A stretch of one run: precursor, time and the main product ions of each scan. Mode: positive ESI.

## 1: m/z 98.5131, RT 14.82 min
77.9989:77;
82.9975:14;
86.0068:37;
87.0053:1000;
87.1035:14;
88.0065:22;
88.9545:27;
90.9469:32;
95.0129:47;
96.0102:767;
97.0107:91

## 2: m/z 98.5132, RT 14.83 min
77.0964:14;
77.9989:80;
82.0017:15;
83.0012:15;
86.0072:69;
86.9840:14;
87.0050:817;
87.0903:14;
90.0100:25;
90.9497:35;
95.0121:87;
96.0107:1000;
96.0410:14;
97.0112:61

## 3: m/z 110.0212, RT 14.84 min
77.9997:114;
86.0077:91;
87.0052:1000;
88.0068:18;
90.9486:35;
95.0127:56;
96.0106:688;
97.0111:50;
98.0152:66;
99.0145:248;
99.9495:55;
105.0160:65;
106.0160:18;
107.0187:15

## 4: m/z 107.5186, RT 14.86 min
86.0089:818;
87.0029:485;
88.9521:303;
93.0223:1000;
95.0093:364;
96.0103:379;
97.9528:379;
98.9504:303;
104.9989:455

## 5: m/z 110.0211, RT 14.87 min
77.9997:121;
86.0083:91;
87.0052:1000;
88.0055:19;
90.9492:33;
95.0128:41;
96.0107:696;
97.0109:29;
98.0162:54;
99.0149:303;
99.9483:51;
105.0165:66;
108.0164:15;
110.0212:22

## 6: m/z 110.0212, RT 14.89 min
78.0002:75;
86.0075:102;
87.0053:1000;
90.0102:17;
90.9489:12;
95.0140:68;
96.0104:638;
98.0150:89;
99.0146:330;
99.9485:42;
105.0155:57;
107.0227:17;
108.0201:27;
110.0217:31

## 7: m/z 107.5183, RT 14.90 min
78.0142:171;
78.9974:256;
84.0100:295;
86.0072:798;
87.0081:628;
95.0116:178;
96.0114:1000;
98.0121:240

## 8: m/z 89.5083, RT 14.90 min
77.0034:13;
78.0000:74;
82.9989:11;
86.0077:110;
87.0054:1000

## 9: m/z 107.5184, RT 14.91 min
74.9457:387;
82.9964:468;
84.0130:500;
86.0071:1000;
86.9068:274;
87.0045:532;
87.0713:274;
92.8998:194;
93.0193:581;
95.0154:387;
97.9535:871;
104.0169:371

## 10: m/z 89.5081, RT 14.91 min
77.0015:17;
78.0001:53;
86.0081:106;
87.0054:1000;
88.0076:13

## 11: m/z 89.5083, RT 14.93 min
77.9998:55;
86.0081:102;
87.0055:1000;
88.0069:12

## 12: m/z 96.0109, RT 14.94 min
74.9385:11;
77.0027:36;
78.0000:136;
80.9435:11;
81.9991:12;
84.0093:14;
85.0077:30;
86.0082:268;
87.0058:1000;
90.9493:113;
91.0600:13;
92.0222:19;
93.0205:13;
96.0109:383

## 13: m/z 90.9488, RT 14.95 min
77.9441:11;
78.0003:67;
79.0212:12;
81.9388:14;
87.0055:1000;
90.9492:197

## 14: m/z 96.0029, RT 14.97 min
77.0021:208;
77.0385:26;
77.9989:133;
85.0064:59;
85.9469:40;
86.0081:205;
87.0055:1000;
88.0101:70;
88.9500:25;
90.9508:43;
92.0612:39;
94.0140:43;
94.0628:37

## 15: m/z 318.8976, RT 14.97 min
180.8876:439;
193.8784:264;
198.8991:227;
205.8935:190;
215.9002:150;
229.8993:209;
231.8698:161;
249.8817:406;
254.8435:154;
267.8951:1000;
272.8593:326;
290.9132:267;
295.8907:399;
296.8951:579

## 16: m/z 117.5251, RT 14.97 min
74.9365:300;
87.0060:279;
92.9487:536;
96.0113:729;
97.9705:393;
100.9450:243;
102.0228:314;
102.9415:271;
105.9348:421;
106.0052:364;
108.9626:1000;
113.9647:286;
115.9426:336;
115.9671:407

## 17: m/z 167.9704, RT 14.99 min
84.9608:1000;
102.9712:55;
113.9632:47;
120.0857:50;
125.9880:363;
140.9491:37;
142.9851:39;
143.9721:39;
143.9984:404;
144.9773:47;
145.9750:72;
155.9770:45;
156.9877:36;
162.0088:200

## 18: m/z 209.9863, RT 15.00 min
84.9615:1000;
90.9010:136;
125.9870:403;
143.9987:400;
152.0954:81;
162.0065:101;
163.0787:93;
163.9745:134;
167.0158:169;
167.9591:91;
179.9733:78;
184.9992:111;
185.9528:171;
203.9402:111

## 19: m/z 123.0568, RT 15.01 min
81.9364:66;
84.9608:113;
90.9487:427;
91.9494:57;
97.9526:129;
99.9495:1000;
100.9495:53;
106.9640:43;
108.9586:139;
109.9437:42;
113.9643:395;
115.9447:40;
117.9602:323;
123.0561:540

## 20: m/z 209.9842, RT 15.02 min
84.9603:1000;
97.9705:172;
125.9872:185;
131.9785:138;
144.0003:326;
150.9654:123;
162.0081:261;
163.9789:123;
176.0776:97;
184.9889:146;
186.9939:136;
188.9309:120;
189.9775:97;
191.9748:102

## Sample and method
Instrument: maXis
Preparation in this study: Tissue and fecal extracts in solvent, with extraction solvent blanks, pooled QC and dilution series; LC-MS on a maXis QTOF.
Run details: run type: pooled QC
Study: CalTech murine model autism study
Repository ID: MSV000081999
